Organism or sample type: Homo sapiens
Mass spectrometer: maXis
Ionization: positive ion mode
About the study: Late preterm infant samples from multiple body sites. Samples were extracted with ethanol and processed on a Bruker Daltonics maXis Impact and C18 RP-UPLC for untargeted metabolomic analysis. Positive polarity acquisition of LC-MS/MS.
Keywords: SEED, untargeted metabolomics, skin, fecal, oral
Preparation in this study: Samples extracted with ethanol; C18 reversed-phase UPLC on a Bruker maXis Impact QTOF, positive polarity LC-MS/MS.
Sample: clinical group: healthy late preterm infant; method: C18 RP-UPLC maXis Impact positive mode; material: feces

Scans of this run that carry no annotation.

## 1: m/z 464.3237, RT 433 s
(71.089, 14%)
(85.104, 20%)
(89.062, 68%)
(133.089, 100%)
(177.116, 37%)
(289.165, 14%)
(333.197, 14%)
(375.207, 18%)
(433.205, 15%)
(451.216, 17%)

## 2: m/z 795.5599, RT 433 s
(133.088, 1%)
(793.545, 2%)
(795.561, 100%)

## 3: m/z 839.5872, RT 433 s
(89.062, 1%)
(133.088, 1%)
(177.115, 1%)
(836.637, 1%)
(837.569, 1%)
(839.589, 100%)

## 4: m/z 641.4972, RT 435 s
(85.104, 14%)
(89.062, 55%)
(111.119, 6%)
(117.092, 8%)
(131.074, 6%)
(133.089, 100%)
(134.093, 9%)
(177.116, 46%)
(221.143, 8%)
(639.421, 20%)

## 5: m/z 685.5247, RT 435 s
(85.104, 12%)
(89.063, 61%)
(113.134, 6%)
(117.093, 10%)
(127.151, 6%)
(133.089, 100%)
(177.116, 48%)
(221.141, 10%)
(315.296, 5%)
(683.444, 13%)

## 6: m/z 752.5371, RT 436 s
(749.517, 2%)
(752.538, 100%)

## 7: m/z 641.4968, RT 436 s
(85.104, 15%)
(87.046, 7%)
(89.062, 62%)
(117.094, 7%)
(127.152, 5%)
(133.089, 100%)
(134.091, 7%)
(177.115, 41%)
(221.143, 10%)
(639.420, 11%)

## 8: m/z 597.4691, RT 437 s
(71.089, 8%)
(85.104, 12%)
(89.063, 71%)
(127.150, 5%)
(133.089, 100%)
(134.092, 6%)
(177.116, 42%)
(221.143, 9%)
(233.085, 5%)
(595.391, 17%)

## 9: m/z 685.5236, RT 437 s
(71.089, 5%)
(85.104, 10%)
(89.062, 48%)
(117.094, 8%)
(127.152, 7%)
(133.089, 100%)
(134.092, 7%)
(177.116, 48%)
(221.143, 8%)
(683.449, 7%)

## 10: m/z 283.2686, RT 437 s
(69.073, 36%)
(79.056, 28%)
(81.073, 54%)
(93.073, 100%)
(95.087, 64%)
(97.068, 52%)
(107.088, 30%)
(109.104, 35%)
(121.105, 56%)
(135.120, 43%)

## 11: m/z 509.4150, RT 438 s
(71.089, 11%)
(85.104, 19%)
(89.063, 89%)
(133.089, 100%)
(177.115, 45%)
(221.144, 9%)
(239.154, 7%)
(283.180, 9%)
(333.193, 13%)
(507.341, 24%)

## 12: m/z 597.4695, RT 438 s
(71.089, 9%)
(85.104, 14%)
(89.062, 72%)
(99.119, 6%)
(127.148, 6%)
(133.089, 100%)
(134.092, 8%)
(177.116, 52%)
(221.144, 11%)
(415.262, 7%)

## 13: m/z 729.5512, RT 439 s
(85.104, 13%)
(87.047, 10%)
(89.062, 51%)
(117.094, 9%)
(133.088, 100%)
(134.092, 8%)
(177.116, 55%)
(183.214, 8%)
(221.144, 13%)
(271.268, 8%)

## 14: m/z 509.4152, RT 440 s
(71.088, 13%)
(85.104, 20%)
(89.062, 86%)
(133.089, 100%)
(134.092, 9%)
(177.116, 42%)
(283.182, 9%)
(289.169, 9%)
(333.196, 14%)
(507.338, 11%)

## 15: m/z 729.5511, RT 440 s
(85.104, 10%)
(89.062, 50%)
(113.135, 7%)
(117.093, 8%)
(127.152, 8%)
(133.089, 100%)
(177.116, 55%)
(183.214, 11%)
(221.143, 14%)
(729.548, 6%)

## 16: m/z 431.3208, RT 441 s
(89.063, 9%)
(133.089, 8%)
(428.282, 18%)
(428.783, 15%)
(429.327, 100%)

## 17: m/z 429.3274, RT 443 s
(85.031, 2%)
(89.062, 4%)
(102.071, 1%)
(133.089, 3%)
(207.058, 2%)
(251.086, 2%)
(277.098, 2%)
(406.267, 2%)
(406.773, 1%)
(429.328, 100%)

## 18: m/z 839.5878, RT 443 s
(89.063, 1%)
(133.088, 1%)
(177.115, 1%)
(836.637, 1%)
(839.589, 100%)

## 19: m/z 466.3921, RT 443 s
(71.089, 12%)
(85.104, 30%)
(89.062, 98%)
(133.088, 100%)
(134.092, 8%)
(177.115, 29%)
(239.153, 8%)
(283.178, 16%)
(289.168, 8%)
(333.196, 11%)

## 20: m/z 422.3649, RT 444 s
(71.088, 18%)
(85.104, 25%)
(89.062, 100%)
(133.089, 91%)
(134.091, 9%)
(151.100, 10%)
(177.116, 24%)
(180.993, 8%)
(239.152, 26%)
(333.195, 8%)

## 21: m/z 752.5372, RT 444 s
(751.534, 100%)
(752.538, 39%)

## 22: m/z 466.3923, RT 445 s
(71.089, 15%)
(85.104, 25%)
(89.063, 100%)
(133.088, 93%)
(134.093, 7%)
(177.116, 27%)
(195.129, 5%)
(239.154, 8%)
(283.181, 16%)
(333.193, 5%)

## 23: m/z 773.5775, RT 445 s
(85.104, 10%)
(89.062, 45%)
(117.093, 8%)
(127.152, 7%)
(131.073, 7%)
(133.089, 100%)
(175.100, 7%)
(177.116, 47%)
(183.214, 18%)
(221.142, 9%)

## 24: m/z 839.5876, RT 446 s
(89.062, 1%)
(133.089, 1%)
(177.116, 1%)
(835.640, 1%)
(836.636, 1%)
(839.588, 100%)

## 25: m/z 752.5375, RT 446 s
(751.534, 100%)
(752.538, 38%)

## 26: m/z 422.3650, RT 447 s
(71.089, 24%)
(85.105, 23%)
(89.063, 94%)
(133.089, 84%)
(152.998, 34%)
(162.983, 30%)
(177.115, 17%)
(180.993, 100%)
(199.004, 12%)
(239.153, 26%)

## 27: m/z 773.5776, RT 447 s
(85.105, 11%)
(89.062, 59%)
(117.093, 14%)
(133.089, 100%)
(134.093, 8%)
(177.116, 55%)
(183.214, 26%)
(221.141, 10%)
(271.270, 8%)
(739.444, 9%)

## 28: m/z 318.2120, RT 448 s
(149.063, 23%)
(150.068, 18%)
(161.068, 14%)
(163.031, 15%)
(207.058, 35%)
(227.109, 14%)
(233.073, 22%)
(251.085, 39%)
(277.102, 26%)
(318.213, 100%)

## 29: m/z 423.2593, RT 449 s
(134.987, 10%)
(152.998, 42%)
(162.982, 33%)
(180.993, 100%)
(181.997, 4%)
(199.004, 17%)
(237.057, 5%)

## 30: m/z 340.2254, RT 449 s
(105.036, 20%)
(163.030, 11%)
(163.079, 28%)
(207.059, 17%)
(233.073, 13%)
(251.085, 31%)
(277.102, 23%)
(298.282, 22%)
(318.211, 14%)
(340.225, 100%)

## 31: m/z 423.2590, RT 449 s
(134.987, 11%)
(152.998, 48%)
(162.982, 36%)
(180.993, 100%)
(181.997, 4%)
(199.004, 17%)
(237.057, 4%)

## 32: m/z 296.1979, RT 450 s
(161.069, 24%)
(163.031, 25%)
(181.042, 18%)
(183.082, 24%)
(205.095, 26%)
(207.057, 44%)
(233.076, 22%)
(251.085, 53%)
(277.100, 31%)
(296.199, 100%)

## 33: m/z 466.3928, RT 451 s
(71.089, 20%)
(85.104, 32%)
(89.062, 100%)
(99.119, 5%)
(133.089, 87%)
(177.115, 31%)
(180.994, 17%)
(195.125, 5%)
(252.173, 10%)
(283.182, 14%)

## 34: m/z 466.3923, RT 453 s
(71.089, 15%)
(85.104, 21%)
(89.062, 100%)
(113.136, 5%)
(133.089, 81%)
(134.092, 6%)
(177.115, 25%)
(180.994, 10%)
(195.125, 7%)
(283.180, 10%)

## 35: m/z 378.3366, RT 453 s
(71.088, 12%)
(85.104, 31%)
(89.062, 100%)
(90.065, 6%)
(107.072, 10%)
(133.089, 54%)
(151.098, 17%)
(159.119, 7%)
(177.117, 9%)
(195.126, 34%)

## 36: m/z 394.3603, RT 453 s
(85.103, 31%)
(89.064, 86%)
(133.088, 76%)
(145.104, 18%)
(151.098, 36%)
(177.116, 14%)
(195.126, 100%)
(196.129, 17%)
(377.333, 24%)
(391.770, 17%)

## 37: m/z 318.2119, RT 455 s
(149.063, 20%)
(150.065, 18%)
(181.043, 15%)
(205.094, 15%)
(207.057, 23%)
(227.109, 15%)
(233.074, 18%)
(251.084, 39%)
(277.102, 27%)
(318.212, 100%)

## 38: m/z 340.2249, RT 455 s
(105.036, 40%)
(161.068, 12%)
(163.078, 48%)
(207.058, 25%)
(233.073, 17%)
(251.084, 31%)
(277.100, 27%)
(318.211, 17%)
(321.128, 15%)
(340.225, 100%)

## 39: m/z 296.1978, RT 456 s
(161.067, 31%)
(163.031, 30%)
(181.039, 28%)
(183.083, 27%)
(207.056, 58%)
(225.067, 18%)
(233.072, 28%)
(251.082, 45%)
(277.100, 47%)
(296.199, 100%)

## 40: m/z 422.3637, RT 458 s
(71.089, 10%)
(85.103, 17%)
(89.062, 100%)
(133.088, 79%)
(152.997, 31%)
(162.983, 21%)
(177.114, 13%)
(180.993, 75%)
(199.002, 11%)
(239.152, 21%)

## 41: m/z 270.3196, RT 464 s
(71.080, 3%)
(85.103, 14%)
(163.035, 3%)
(207.055, 4%)
(270.319, 100%)

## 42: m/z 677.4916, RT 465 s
(133.089, 1%)
(337.109, 16%)
(338.113, 2%)
(365.141, 30%)
(366.146, 6%)
(675.440, 1%)
(675.482, 1%)
(677.493, 100%)

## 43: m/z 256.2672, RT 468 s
(88.078, 12%)
(102.093, 12%)
(116.110, 6%)
(130.125, 3%)
(144.142, 3%)
(158.158, 4%)
(186.191, 5%)
(256.267, 100%)

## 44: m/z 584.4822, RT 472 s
(89.062, 70%)
(133.088, 100%)
(177.114, 45%)
(221.142, 12%)
(270.320, 19%)
(285.284, 12%)
(371.231, 32%)
(567.457, 27%)
(582.377, 14%)
(584.482, 13%)

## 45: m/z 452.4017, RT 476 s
(81.072, 33%)
(89.062, 70%)
(95.087, 73%)
(133.088, 63%)
(135.122, 35%)
(187.151, 37%)
(243.213, 33%)
(245.230, 100%)
(269.232, 43%)
(325.295, 60%)

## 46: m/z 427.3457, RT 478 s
(91.056, 3%)
(135.115, 4%)
(149.061, 4%)
(159.120, 4%)
(185.134, 3%)
(311.300, 13%)
(381.321, 5%)
(382.321, 4%)
(393.366, 3%)
(427.345, 100%)

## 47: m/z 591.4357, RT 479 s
(411.368, 100%)
(412.372, 32%)
(413.374, 5%)
(429.379, 3%)
(589.438, 52%)
(591.444, 3%)

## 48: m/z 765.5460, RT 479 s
(133.087, 1%)
(184.074, 1%)
(337.111, 1%)
(449.310, 23%)
(450.311, 6%)
(451.309, 2%)
(762.481, 1%)
(762.588, 1%)
(763.506, 1%)
(765.545, 100%)

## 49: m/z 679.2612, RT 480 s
(337.109, 48%)
(338.115, 10%)
(365.141, 100%)
(366.144, 19%)
(677.491, 95%)

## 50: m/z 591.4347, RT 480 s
(411.368, 100%)
(412.372, 33%)
(413.374, 5%)
(429.379, 3%)
(589.437, 30%)

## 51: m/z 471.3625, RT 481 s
(147.121, 7%)
(161.132, 7%)
(369.321, 15%)
(383.335, 7%)
(411.331, 52%)
(412.336, 16%)
(437.345, 12%)
(453.341, 11%)
(454.344, 5%)
(471.369, 100%)

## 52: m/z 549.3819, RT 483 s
(233.084, 3%)
(337.110, 11%)
(338.115, 2%)
(421.224, 1%)
(545.413, 2%)
(546.414, 27%)
(547.322, 1%)
(547.370, 5%)
(547.410, 7%)
(549.385, 100%)

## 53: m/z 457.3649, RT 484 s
(161.134, 3%)
(215.145, 3%)
(403.341, 4%)
(421.352, 37%)
(422.354, 11%)
(437.348, 14%)
(438.349, 5%)
(439.363, 10%)
(440.366, 3%)
(455.357, 100%)

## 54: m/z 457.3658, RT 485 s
(133.104, 6%)
(161.135, 5%)
(173.135, 5%)
(175.150, 6%)
(187.149, 5%)
(421.352, 35%)
(422.356, 13%)
(437.346, 13%)
(439.363, 10%)
(455.358, 100%)

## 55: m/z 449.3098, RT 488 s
(109.104, 6%)
(133.089, 7%)
(149.134, 5%)
(447.325, 7%)
(449.310, 100%)

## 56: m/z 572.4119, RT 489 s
(117.093, 39%)
(133.087, 28%)
(175.136, 47%)
(261.114, 65%)
(313.201, 35%)
(337.109, 100%)
(365.140, 51%)
(389.253, 31%)
(569.397, 54%)
(570.404, 28%)

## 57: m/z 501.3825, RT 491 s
(499.307, 2%)
(499.380, 6%)
(501.382, 100%)

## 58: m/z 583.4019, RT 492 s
(117.094, 3%)
(133.087, 3%)
(153.094, 3%)
(262.996, 5%)
(267.158, 3%)
(337.109, 3%)
(558.020, 3%)
(580.349, 3%)
(581.389, 4%)
(583.401, 100%)

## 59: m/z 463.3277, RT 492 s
(97.104, 5%)
(149.133, 4%)
(443.306, 3%)
(461.329, 15%)
(463.323, 100%)

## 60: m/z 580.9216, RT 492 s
(180.991, 55%)
(199.003, 8%)
(216.992, 8%)
(235.003, 36%)
(237.055, 12%)
(244.986, 23%)
(262.998, 100%)
(319.061, 18%)
(393.133, 8%)
(449.199, 9%)

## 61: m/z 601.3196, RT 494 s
(179.070, 11%)
(259.036, 12%)
(315.101, 37%)
(316.105, 5%)
(471.182, 11%)
(499.250, 10%)
(527.245, 15%)
(545.256, 15%)
(546.261, 4%)
(601.319, 100%)

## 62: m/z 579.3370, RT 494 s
(162.982, 9%)
(180.992, 46%)
(199.002, 9%)
(219.007, 9%)
(235.002, 37%)
(237.054, 10%)
(244.987, 20%)
(262.998, 100%)
(264.001, 9%)
(319.062, 16%)

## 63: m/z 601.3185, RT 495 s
(179.070, 11%)
(259.037, 13%)
(315.100, 35%)
(316.104, 6%)
(471.180, 8%)
(499.249, 9%)
(527.244, 15%)
(545.256, 15%)
(546.256, 4%)
(601.319, 100%)

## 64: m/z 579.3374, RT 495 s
(180.992, 44%)
(199.002, 10%)
(216.992, 8%)
(219.007, 8%)
(235.003, 37%)
(237.055, 9%)
(244.987, 19%)
(262.998, 100%)
(264.003, 9%)
(319.061, 16%)

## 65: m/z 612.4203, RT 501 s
(109.105, 2%)
(117.094, 2%)
(175.136, 3%)
(283.270, 3%)
(317.174, 4%)
(331.214, 2%)
(609.345, 4%)
(609.411, 7%)
(610.353, 4%)
(612.424, 100%)

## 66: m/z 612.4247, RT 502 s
(117.092, 3%)
(175.134, 2%)
(269.137, 2%)
(283.267, 8%)
(505.335, 2%)
(609.339, 4%)
(609.418, 5%)
(610.346, 2%)
(610.419, 2%)
(612.422, 100%)

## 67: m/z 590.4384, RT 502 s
(87.047, 13%)
(99.080, 11%)
(108.089, 13%)
(117.093, 19%)
(157.126, 11%)
(175.134, 10%)
(411.365, 19%)
(412.370, 8%)
(587.420, 100%)
(588.423, 53%)

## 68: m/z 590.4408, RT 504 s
(87.047, 6%)
(99.081, 6%)
(115.078, 6%)
(117.093, 10%)
(175.133, 8%)
(180.989, 4%)
(411.362, 8%)
(587.419, 100%)
(588.422, 48%)
(590.437, 6%)

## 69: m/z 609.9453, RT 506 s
(186.126, 11%)
(233.175, 16%)
(283.267, 21%)
(337.110, 23%)
(563.379, 13%)
(606.402, 76%)
(606.906, 100%)
(607.411, 62%)
(607.907, 15%)
(608.435, 14%)

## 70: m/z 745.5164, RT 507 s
(135.080, 1%)
(184.076, 2%)
(309.278, 2%)
(310.286, 2%)
(365.139, 1%)
(743.502, 3%)
(745.516, 100%)

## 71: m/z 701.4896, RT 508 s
(184.080, 1%)
(309.281, 2%)
(310.284, 2%)
(311.289, 1%)
(365.142, 3%)
(659.308, 1%)
(699.461, 1%)
(699.507, 2%)
(701.489, 100%)

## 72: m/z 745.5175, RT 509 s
(184.072, 4%)
(337.104, 3%)
(664.055, 2%)
(743.401, 3%)
(743.526, 4%)
(745.516, 100%)

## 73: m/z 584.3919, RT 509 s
(144.079, 8%)
(149.061, 6%)
(177.115, 6%)
(267.162, 12%)
(299.140, 6%)
(337.106, 11%)
(558.030, 11%)
(581.404, 9%)
(582.363, 7%)
(584.392, 100%)

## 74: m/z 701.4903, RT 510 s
(184.076, 3%)
(309.271, 2%)
(365.137, 6%)
(698.426, 3%)
(699.484, 6%)
(701.489, 100%)

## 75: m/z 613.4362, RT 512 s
(161.135, 2%)
(317.174, 4%)
(337.112, 2%)
(610.346, 2%)
(611.413, 29%)
(611.913, 18%)
(613.435, 100%)

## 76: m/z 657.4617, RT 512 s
(337.114, 5%)
(338.110, 5%)
(339.115, 7%)
(340.119, 3%)
(654.438, 2%)
(655.454, 6%)
(657.463, 100%)

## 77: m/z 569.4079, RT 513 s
(282.283, 5%)
(298.279, 3%)
(300.296, 3%)
(567.377, 3%)
(569.408, 100%)

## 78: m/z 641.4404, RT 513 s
(117.091, 4%)
(175.134, 2%)
(305.160, 2%)
(325.201, 4%)
(337.108, 3%)
(638.439, 3%)
(639.382, 3%)
(639.442, 5%)
(641.441, 100%)

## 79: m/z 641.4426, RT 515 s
(117.094, 3%)
(147.118, 2%)
(175.135, 3%)
(305.160, 2%)
(331.211, 1%)
(337.108, 3%)
(447.297, 2%)
(505.334, 2%)
(639.445, 2%)
(641.442, 100%)

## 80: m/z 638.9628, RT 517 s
(117.092, 76%)
(175.135, 96%)
(186.124, 60%)
(233.176, 65%)
(283.264, 41%)
(325.201, 48%)
(389.256, 100%)
(447.300, 47%)
(637.408, 43%)
(637.457, 43%)

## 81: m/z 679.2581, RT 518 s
(337.108, 50%)
(338.110, 11%)
(365.140, 100%)
(366.143, 22%)
(367.145, 5%)

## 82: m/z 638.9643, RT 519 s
(117.093, 71%)
(175.132, 76%)
(303.145, 61%)
(337.113, 83%)
(389.252, 53%)
(447.305, 75%)
(448.302, 52%)
(581.249, 54%)
(621.432, 57%)
(637.439, 100%)

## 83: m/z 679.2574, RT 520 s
(337.107, 49%)
(338.111, 11%)
(365.139, 100%)
(366.143, 26%)
(677.449, 3%)

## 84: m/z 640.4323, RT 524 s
(89.062, 4%)
(115.078, 4%)
(177.118, 4%)
(283.264, 5%)
(305.161, 5%)
(337.109, 4%)
(637.348, 7%)
(637.460, 4%)
(637.510, 4%)
(640.435, 100%)

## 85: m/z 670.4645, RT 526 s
(117.093, 5%)
(389.258, 2%)
(447.301, 2%)
(505.339, 2%)
(563.378, 2%)
(667.418, 2%)
(667.515, 9%)
(668.456, 2%)
(668.522, 2%)
(670.462, 100%)

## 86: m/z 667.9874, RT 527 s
(117.094, 100%)
(175.135, 45%)
(215.149, 39%)
(233.178, 44%)
(337.107, 57%)
(389.254, 49%)
(505.332, 41%)
(621.421, 30%)
(665.446, 46%)
(665.480, 52%)

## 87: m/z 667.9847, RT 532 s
(117.092, 82%)
(175.136, 91%)
(331.211, 48%)
(337.110, 45%)
(389.252, 58%)
(447.301, 69%)
(505.341, 65%)
(621.434, 66%)
(631.171, 100%)
(665.487, 51%)

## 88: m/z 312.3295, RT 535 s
(88.075, 5%)
(105.035, 29%)
(149.061, 100%)
(310.312, 6%)
(312.329, 27%)

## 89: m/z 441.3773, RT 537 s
(123.119, 4%)
(135.080, 4%)
(135.120, 5%)
(149.096, 7%)
(233.193, 4%)
(235.168, 4%)
(287.237, 8%)
(423.364, 3%)
(438.357, 4%)
(441.377, 100%)

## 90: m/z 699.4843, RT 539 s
(117.093, 5%)
(175.132, 3%)
(311.300, 2%)
(389.255, 4%)
(447.296, 3%)
(505.339, 3%)
(563.383, 3%)
(679.466, 3%)
(697.463, 2%)
(699.485, 100%)

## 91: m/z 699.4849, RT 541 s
(117.093, 5%)
(175.133, 2%)
(186.124, 2%)
(389.256, 4%)
(447.293, 3%)
(505.341, 2%)
(621.429, 2%)
(679.462, 2%)
(697.465, 2%)
(699.484, 100%)

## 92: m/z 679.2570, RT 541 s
(108.087, 4%)
(117.092, 7%)
(157.122, 3%)
(175.135, 3%)
(337.107, 51%)
(338.111, 11%)
(365.139, 100%)
(366.143, 26%)
(367.148, 4%)

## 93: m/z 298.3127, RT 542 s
(298.313, 100%)
(298.349, 11%)

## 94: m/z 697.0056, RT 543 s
(117.092, 81%)
(175.136, 100%)
(233.178, 50%)
(337.106, 45%)
(389.259, 51%)
(447.295, 86%)
(563.380, 62%)
(621.419, 51%)
(679.468, 67%)
(693.465, 49%)

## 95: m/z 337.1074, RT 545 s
(116.974, 2%)
(298.313, 14%)
(335.181, 6%)
(337.108, 100%)

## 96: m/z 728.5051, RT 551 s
(117.093, 4%)
(389.253, 3%)
(447.302, 3%)
(563.382, 3%)
(725.505, 23%)
(725.840, 20%)
(726.174, 14%)
(726.504, 8%)
(726.844, 4%)
(728.507, 100%)

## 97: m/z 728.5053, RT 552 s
(117.091, 4%)
(447.295, 3%)
(505.339, 3%)
(621.418, 3%)
(725.502, 16%)
(725.841, 16%)
(726.177, 11%)
(726.510, 5%)
(726.847, 3%)
(728.505, 100%)

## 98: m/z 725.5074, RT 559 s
(115.076, 8%)
(117.092, 11%)
(175.134, 9%)
(389.255, 13%)
(409.269, 11%)
(438.293, 10%)
(447.293, 11%)
(505.335, 10%)
(621.428, 9%)
(725.505, 100%)

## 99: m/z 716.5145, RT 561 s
(117.091, 23%)
(409.269, 18%)
(438.289, 20%)
(447.294, 23%)
(496.335, 14%)
(505.341, 17%)
(713.483, 100%)
(713.987, 90%)
(714.483, 36%)
(714.986, 18%)

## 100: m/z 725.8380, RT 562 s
(117.091, 5%)
(175.135, 5%)
(337.103, 6%)
(389.254, 7%)
(438.292, 8%)
(447.297, 8%)
(467.316, 11%)
(563.387, 5%)
(621.428, 6%)
(725.840, 100%)
